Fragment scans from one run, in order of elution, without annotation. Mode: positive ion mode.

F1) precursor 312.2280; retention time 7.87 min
[129.0699, 8]; [143.0889, 9]; [149.1290, 6]; [156.8967, 6]; [189.1489, 7]
[192.0343, 10]; [200.0818, 5]; [207.1019, 8]; [209.1189, 13]; [225.1058, 55]
[225.1172, 33]; [226.1164, 13]; [235.0964, 8]; [238.1247, 7]; [239.1277, 26]
[253.1059, 100]; [253.1188, 20]; [253.1310, 8]; [266.2030, 12]; [267.1146, 13]
[268.2614, 14]; [268.2783, 17]; [270.2481, 6]; [285.1275, 7]; [285.1410, 25]
[294.2319, 6]; [295.1490, 12]; [312.2276, 8]

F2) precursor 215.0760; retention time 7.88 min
[56.9690, 3]; [70.0321, 2]; [77.0408, 2]; [115.0495, 3]; [115.0591, 13]
[126.0404, 2]; [127.0547, 7]; [128.0623, 16]; [129.0629, 6]; [129.0768, 6]
[133.9255, 4]; [141.0711, 4]; [152.0606, 4]; [153.0683, 49]; [154.0773, 37]
[155.0873, 100]; [156.0925, 5]; [156.1069, 5]; [159.0820, 2]; [165.0695, 2]
[166.0762, 3]; [184.8412, 3]

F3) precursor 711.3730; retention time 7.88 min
[97.0988, 46]; [207.0676, 77]; [222.0857, 54]; [229.1303, 63]; [239.1341, 46]
[284.1121, 96]; [303.1421, 100]; [345.1152, 48]; [353.0894, 48]; [405.2638, 75]
[409.1689, 50]; [431.0583, 63]; [441.2847, 56]; [455.2334, 58]; [473.2325, 52]
[498.2263, 75]; [590.2206, 58]; [609.1492, 54]; [626.7875, 48]; [649.0419, 56]
[658.3840, 69]; [660.3459, 56]; [670.3458, 52]; [671.3210, 75]; [682.3865, 88]
[692.6904, 50]; [694.7644, 69]; [695.3776, 81]

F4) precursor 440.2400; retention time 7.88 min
[95.0829, 31]; [97.9949, 20]; [127.0415, 19]; [133.0827, 21]; [142.1331, 26]
[159.0395, 22]; [187.1614, 38]; [196.1768, 31]; [220.0908, 53]; [227.1412, 20]
[242.0221, 19]; [246.1979, 24]; [253.1862, 25]; [255.7346, 19]; [257.1237, 19]
[263.1082, 19]; [281.1416, 42]; [294.2876, 21]; [333.1875, 23]; [343.1312, 33]
[359.1744, 27]; [359.2209, 21]; [399.1930, 100]; [399.2108, 81]; [399.2578, 26]
[404.2519, 23]; [423.2309, 19]; [427.1193, 24]

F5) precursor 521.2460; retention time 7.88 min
[87.0439, 15]; [140.0734, 16]; [181.0515, 23]; [225.0705, 20]; [259.2039, 18]
[260.1332, 15]; [279.1531, 12]; [297.0179, 23]; [297.1389, 21]; [301.1903, 14]
[313.1877, 12]; [331.2206, 14]; [337.1728, 15]; [339.0663, 13]; [398.6539, 30]
[458.1428, 26]; [460.2641, 17]; [469.0398, 20]; [472.7268, 14]; [481.2827, 14]
[484.2790, 14]; [486.3544, 59]; [492.2377, 66]; [492.7315, 17]; [503.2906, 28]
[504.3707, 45]; [512.2642, 100]; [512.7661, 83]

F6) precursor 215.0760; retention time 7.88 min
[68.9979, 7]; [77.0402, 7]; [92.0093, 6]; [115.0485, 8]; [115.0564, 37]
[117.0713, 13]; [119.0855, 5]; [127.0530, 20]; [128.0538, 5]; [128.0613, 17]
[128.0663, 8]; [129.0669, 33]; [129.0722, 16]; [133.9255, 8]; [152.0672, 12]
[153.0681, 47]; [153.0760, 26]; [154.0790, 49]; [155.0845, 100]; [155.0940, 46]
[156.0923, 11]; [157.0866, 9]; [160.1283, 8]; [173.0992, 6]; [173.9912, 5]
[183.0848, 16]; [189.0513, 9]; [200.0799, 5]

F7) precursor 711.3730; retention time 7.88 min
[133.0910, 3]; [187.1118, 1]; [293.0691, 3]; [315.1512, 1]; [403.2001, 2]
[419.2607, 2]; [438.2401, 2]; [439.2512, 1]; [481.2830, 1]; [539.2550, 2]
[550.6144, 2]; [568.2571, 2]; [572.3059, 1]; [575.3015, 2]; [579.3446, 2]
[589.7424, 2]; [598.1659, 3]; [602.3003, 3]; [676.7455, 2]; [678.1645, 1]
[693.2991, 2]; [693.3251, 3]; [693.3919, 2]; [694.2089, 2]; [694.3771, 3]
[695.3942, 2]; [695.8865, 2]; [711.3823, 100]

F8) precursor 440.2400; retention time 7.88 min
[81.0694, 16]; [110.1012, 19]; [165.1678, 27]; [167.0809, 17]; [173.1342, 18]
[191.0997, 23]; [191.1465, 16]; [195.0500, 41]; [208.1708, 17]; [208.1781, 17]
[247.1668, 17]; [256.2077, 15]; [273.1299, 24]; [273.1520, 21]; [293.2037, 20]
[309.1405, 22]; [322.0628, 16]; [327.1396, 23]; [344.1451, 17]; [353.2053, 37]
[379.1836, 36]; [399.1384, 21]; [399.2027, 100]; [400.2063, 43]; [410.3463, 16]
[422.3299, 19]; [430.9955, 21]; [436.1431, 17]

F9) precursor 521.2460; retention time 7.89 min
[198.1573, 19]; [204.1003, 17]; [250.1543, 43]; [291.1671, 17]; [293.1725, 20]
[333.1365, 19]; [342.2064, 17]; [367.1454, 19]; [381.1111, 31]; [393.2083, 46]
[411.2504, 32]; [419.0421, 22]; [421.1880, 19]; [433.3079, 23]; [440.2918, 23]
[462.2927, 22]; [474.0456, 18]; [477.1650, 19]; [486.3503, 83]; [486.3726, 47]
[490.3221, 21]; [492.2452, 52]; [492.7358, 75]; [499.7985, 27]; [504.3649, 71]
[512.2676, 100]; [512.7676, 49]; [513.2631, 34]

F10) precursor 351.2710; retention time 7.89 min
[100.1116, 14]; [100.1191, 3]; [124.1116, 16]; [124.1178, 8]; [152.1082, 100]
[153.1018, 3]; [153.1119, 8]; [169.1344, 2]; [170.1143, 4]; [224.2047, 2]
[251.2130, 16]; [252.1981, 7]; [252.2268, 2]

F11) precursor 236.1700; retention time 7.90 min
[81.0711, 7]; [93.0697, 14]; [95.0579, 9]; [97.0639, 10]; [106.0793, 18]
[107.0832, 6]; [109.1057, 11]; [112.0712, 11]; [113.9327, 8]; [113.9400, 6]
[114.0896, 6]; [126.0877, 6]; [133.1018, 8]; [134.0919, 6]; [135.0484, 7]
[135.0847, 6]; [137.0986, 13]; [152.1207, 10]; [165.0721, 11]; [165.1259, 8]
[194.1610, 6]; [208.1164, 24]; [219.1083, 6]; [220.1127, 17]; [221.1190, 100]
[222.0984, 9]; [222.1279, 7]; [234.1993, 6]

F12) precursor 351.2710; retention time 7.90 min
[83.0869, 3]; [100.1113, 21]; [107.0848, 2]; [124.1119, 18]; [125.1135, 3]
[135.0868, 2]; [142.1273, 2]; [152.1072, 100]; [170.1201, 3]; [249.1081, 5]
[251.2124, 13]; [251.2247, 4]; [252.1980, 8]; [265.1528, 2]

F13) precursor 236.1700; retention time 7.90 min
[51.0263, 5]; [67.0568, 5]; [69.0717, 4]; [81.0698, 5]; [86.0923, 7]
[91.0541, 9]; [93.0752, 4]; [106.0814, 6]; [112.0723, 7]; [116.0556, 5]
[119.0851, 7]; [147.1238, 5]; [154.9448, 4]; [159.1167, 6]; [161.1236, 5]
[175.1445, 7]; [177.1629, 6]; [178.0823, 5]; [178.1549, 4]; [191.0776, 5]
[204.0995, 4]; [207.1133, 9]; [208.1137, 12]; [221.1199, 100]; [221.1323, 26]
[222.1243, 17]; [234.0979, 7]; [236.1668, 6]

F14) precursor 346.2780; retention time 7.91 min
[58.0671, 10]; [105.0700, 58]; [133.0659, 85]; [134.0657, 7]; [135.1205, 4]
[141.0787, 3]; [152.0710, 3]; [161.0954, 5]; [161.1017, 3]; [165.0889, 3]
[166.1100, 3]; [178.1340, 4]; [185.1374, 3]; [205.0623, 3]; [212.2390, 100]
[213.2424, 22]; [213.2611, 5]; [219.1695, 5]; [222.1820, 3]; [232.1414, 3]
[259.1656, 4]; [264.1770, 4]; [264.2106, 5]; [264.2216, 12]; [265.1092, 3]
[287.0797, 3]; [302.2445, 3]; [346.2790, 4]

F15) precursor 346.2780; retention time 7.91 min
[58.0654, 11]; [58.0709, 4]; [89.0421, 2]; [105.0712, 65]; [105.0811, 9]
[107.0882, 3]; [121.0617, 2]; [124.0818, 2]; [129.0697, 2]; [133.0659, 100]
[134.0699, 7]; [163.0532, 5]; [171.0803, 2]; [178.1300, 2]; [212.2374, 92]
[213.2403, 11]; [227.0578, 2]; [242.0710, 3]; [248.1614, 2]; [254.1731, 5]
[255.2639, 3]; [265.1683, 5]; [286.0002, 2]; [300.9956, 2]; [302.1695, 3]
[328.3180, 2]; [329.2563, 6]; [332.1169, 2]

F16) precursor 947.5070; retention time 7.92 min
[182.0878, 46]; [291.2101, 74]; [331.1128, 68]; [391.1169, 49]; [448.1967, 40]
[507.1312, 100]; [508.3503, 68]; [653.3914, 54]; [653.9411, 44]; [659.3539, 58]
[662.3481, 56]; [666.2603, 44]; [669.2839, 46]; [671.6028, 40]; [698.2745, 39]
[726.6161, 39]; [729.4089, 44]; [779.3229, 47]; [821.9550, 39]; [864.4059, 49]
[876.8010, 61]; [885.3625, 72]; [896.1862, 46]; [901.3787, 61]; [903.4331, 60]
[930.4641, 42]; [931.4288, 39]; [943.6512, 51]

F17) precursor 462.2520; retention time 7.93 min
[100.1148, 100]; [105.0711, 43]; [131.0847, 31]; [157.1076, 54]; [171.0710, 32]
[195.0350, 42]; [201.0839, 31]; [208.0407, 40]; [211.1317, 31]; [217.1285, 43]
[221.0754, 31]; [248.1490, 37]; [263.1290, 69]; [289.1042, 52]; [293.1344, 60]
[305.1443, 34]; [326.1667, 32]; [346.1795, 40]; [349.1743, 37]; [373.1989, 46]
[373.2296, 34]; [375.1688, 68]; [380.0687, 65]; [380.1093, 38]; [402.2414, 37]
[426.3031, 57]; [444.3073, 37]; [445.3080, 42]

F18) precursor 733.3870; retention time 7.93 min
[114.0941, 24]; [117.1003, 40]; [120.0822, 24]; [143.1149, 22]; [178.0714, 30]
[222.1242, 33]; [357.0884, 26]; [399.1626, 29]; [483.2419, 25]; [508.8205, 24]
[515.1270, 22]; [536.6969, 22]; [539.8545, 22]; [553.3834, 28]; [556.8262, 48]
[562.1864, 26]; [602.3345, 42]; [613.3594, 31]; [627.8224, 23]; [630.0003, 30]
[653.3228, 23]; [655.3881, 30]; [657.3448, 32]; [687.3476, 27]; [689.2678, 27]
[715.0352, 23]; [716.8848, 72]; [721.3831, 100]

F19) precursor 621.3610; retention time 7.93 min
[137.0925, 21]; [227.1369, 37]; [228.1315, 48]; [235.1518, 25]; [246.1421, 31]
[290.1020, 21]; [305.1331, 20]; [347.2190, 29]; [398.2345, 100]; [399.2143, 29]
[405.1852, 31]; [415.2360, 36]; [416.2274, 29]; [455.1238, 32]; [483.2256, 32]
[487.0482, 31]; [517.1130, 32]; [524.2645, 21]; [531.3005, 23]; [547.0122, 26]
[547.2895, 22]; [549.3385, 24]; [561.2075, 36]; [568.3204, 37]; [582.2089, 46]
[594.9485, 35]; [602.3082, 27]; [605.3522, 38]

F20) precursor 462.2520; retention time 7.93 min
[105.0351, 33]; [111.0830, 29]; [115.0769, 35]; [123.0856, 29]; [130.0968, 38]
[157.0840, 35]; [161.0982, 36]; [163.0736, 78]; [171.0944, 32]; [201.1657, 29]
[202.1275, 32]; [202.9562, 100]; [234.1095, 36]; [247.1428, 69]; [268.2091, 47]
[277.1458, 43]; [279.2103, 31]; [283.1622, 43]; [289.1584, 36]; [293.1768, 49]
[307.1634, 43]; [358.0934, 43]; [375.0538, 38]; [376.1832, 78]; [380.9949, 33]
[401.2576, 35]; [418.2542, 63]; [445.2420, 74]

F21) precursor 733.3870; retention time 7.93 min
[85.0314, 51]; [89.0630, 98]; [101.0637, 100]; [161.0347, 74]; [177.1096, 68]
[207.0679, 98]; [221.1409, 55]; [261.2221, 57]; [337.0818, 64]; [393.2849, 51]
[397.1062, 62]; [404.8771, 51]; [409.1821, 55]; [409.2053, 57]; [413.1281, 100]
[414.3031, 53]; [421.2242, 55]; [437.3559, 98]; [453.8438, 72]; [557.2716, 77]
[577.2726, 79]; [596.1199, 66]; [635.3210, 66]; [654.3914, 60]; [669.3706, 62]
[674.8212, 55]; [698.2182, 68]; [724.8848, 79]

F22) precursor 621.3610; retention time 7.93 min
[135.1216, 38]; [183.1167, 29]; [227.1287, 94]; [228.1290, 40]; [228.1483, 32]
[349.1858, 29]; [372.1968, 26]; [395.7021, 29]; [397.2205, 100]; [398.2227, 27]
[398.2367, 62]; [416.2374, 58]; [416.2508, 38]; [424.1298, 26]; [503.3569, 32]
[529.3260, 27]; [532.2648, 57]; [540.2535, 26]; [550.3024, 36]; [550.3242, 38]
[563.3740, 25]; [573.8716, 24]; [581.3072, 36]; [586.3320, 64]; [592.2792, 37]
[594.3292, 37]; [599.3245, 29]; [603.4031, 24]

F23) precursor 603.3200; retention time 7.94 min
[125.1070, 16]; [135.0801, 8]; [171.1060, 24]; [203.1118, 10]; [207.0687, 8]
[227.1281, 100]; [228.1409, 7]; [242.2960, 10]; [246.1443, 10]; [284.8923, 7]
[299.0612, 7]; [305.1700, 10]; [345.1241, 6]; [379.2004, 7]; [379.2120, 19]
[397.2210, 60]; [414.1981, 7]; [415.2292, 73]; [416.2237, 8]; [416.2388, 8]
[461.3909, 7]; [549.3005, 14]; [549.3157, 22]; [567.3156, 28]; [568.2946, 8]
[568.3334, 9]; [574.8047, 12]; [603.3238, 64]

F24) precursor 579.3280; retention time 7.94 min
[103.0767, 34]; [133.0878, 38]; [135.1215, 48]; [137.0998, 45]; [149.0162, 34]
[161.1034, 58]; [246.1662, 100]; [251.2066, 100]; [264.0654, 34]; [307.0418, 51]
[342.0988, 46]; [363.1195, 42]; [386.9883, 34]; [388.2548, 52]; [400.0042, 34]
[431.1736, 34]; [447.2017, 34]; [466.1437, 35]; [477.1631, 35]; [484.7733, 37]
[501.2898, 37]; [521.8146, 34]; [535.2988, 43]; [535.3671, 91]; [549.7931, 42]
[551.7916, 43]; [561.3199, 48]; [571.2347, 37]

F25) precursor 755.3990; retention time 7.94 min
[59.0502, 38]; [132.0776, 40]; [207.0689, 49]; [253.1269, 51]; [303.1302, 41]
[359.1819, 41]; [363.2539, 89]; [379.1576, 100]; [403.0383, 56]; [405.2231, 40]
[421.3260, 63]; [449.6576, 38]; [483.1970, 38]; [531.3312, 44]; [542.1706, 73]
[549.2501, 49]; [551.8122, 40]; [569.3137, 78]; [570.4140, 46]; [595.8616, 41]
[647.6904, 46]; [665.3123, 57]; [680.1794, 40]; [694.3333, 75]; [701.4528, 38]
[709.8431, 65]; [739.4258, 62]; [746.4116, 59]

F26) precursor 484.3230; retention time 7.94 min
[89.0656, 16]; [100.1122, 17]; [101.0588, 100]; [107.0946, 30]; [189.1624, 16]
[189.1719, 20]; [217.1462, 15]; [230.2172, 16]; [237.1447, 17]; [238.1446, 15]
[249.0928, 25]; [250.1157, 27]; [263.1573, 28]; [273.1146, 22]; [278.2169, 15]
[279.2312, 18]; [283.1733, 16]; [290.9985, 24]; [374.1266, 21]; [380.1674, 15]
[382.2933, 15]; [383.9583, 16]; [403.1410, 19]; [426.1440, 22]; [435.7440, 15]
[438.3218, 22]; [467.3182, 19]; [484.3231, 42]

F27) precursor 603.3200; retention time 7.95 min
[133.0919, 9]; [171.1055, 29]; [215.1383, 11]; [227.1281, 100]; [228.1341, 14]
[247.1230, 17]; [270.8329, 16]; [318.1701, 11]; [353.1921, 12]; [357.7821, 11]
[375.2198, 11]; [377.1635, 11]; [397.2231, 96]; [398.2314, 26]; [415.2325, 96]
[416.2338, 19]; [420.2892, 12]; [488.1752, 13]; [549.3036, 24]; [549.3217, 30]
[561.3333, 20]; [566.3036, 28]; [567.3293, 31]; [568.3223, 32]; [582.7981, 10]
[585.3293, 11]; [586.3278, 10]; [603.3203, 46]

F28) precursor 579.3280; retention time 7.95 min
[115.0784, 46]; [135.0793, 26]; [189.0558, 72]; [201.1144, 25]; [207.0735, 60]
[247.1012, 56]; [319.1285, 28]; [336.2340, 35]; [340.1917, 28]; [355.2673, 23]
[363.3243, 24]; [377.0912, 24]; [380.2867, 38]; [391.1960, 50]; [405.2371, 100]
[409.1709, 26]; [417.1713, 26]; [436.2990, 25]; [455.3190, 26]; [456.9246, 38]
[505.2433, 29]; [515.1893, 25]; [539.2873, 35]; [554.2413, 25]; [561.2889, 33]
[561.3307, 32]; [561.4035, 35]; [565.3118, 28]

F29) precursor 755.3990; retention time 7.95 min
[89.0630, 4]; [113.0571, 3]; [133.0919, 2]; [161.1328, 7]; [207.0623, 3]
[227.0939, 4]; [257.1145, 2]; [359.2478, 7]; [393.1841, 2]; [402.1385, 2]
[416.1735, 3]; [459.6991, 3]; [521.3988, 3]; [592.3522, 6]; [626.9816, 5]
[653.1987, 9]; [657.6968, 5]; [660.3749, 3]; [665.3530, 2]; [687.4925, 2]
[697.0165, 2]; [711.2198, 2]; [726.8943, 3]; [738.2507, 3]; [738.4843, 6]
[739.4345, 2]; [747.3988, 3]; [755.4100, 100]

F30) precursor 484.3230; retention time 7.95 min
[59.0561, 10]; [101.0595, 100]; [101.0662, 28]; [109.0973, 8]; [140.0719, 12]
[157.0697, 9]; [161.0605, 9]; [164.1342, 10]; [174.0305, 8]; [179.0728, 10]
[210.9866, 8]; [230.0504, 9]; [242.0395, 12]; [247.0656, 10]; [257.0520, 9]
[259.1332, 16]; [278.1600, 12]; [293.2164, 10]; [328.0819, 10]; [353.1257, 9]
[357.2952, 8]; [367.8117, 8]; [397.2041, 12]; [403.1344, 11]; [406.2970, 8]
[412.2480, 10]; [429.1931, 9]; [461.2774, 9]

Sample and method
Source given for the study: cover crops
Preparation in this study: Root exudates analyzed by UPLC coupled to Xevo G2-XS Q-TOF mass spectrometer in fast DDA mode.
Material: root exudate
Dataset: CoverCrop RootExudates LCMS/MS DDA
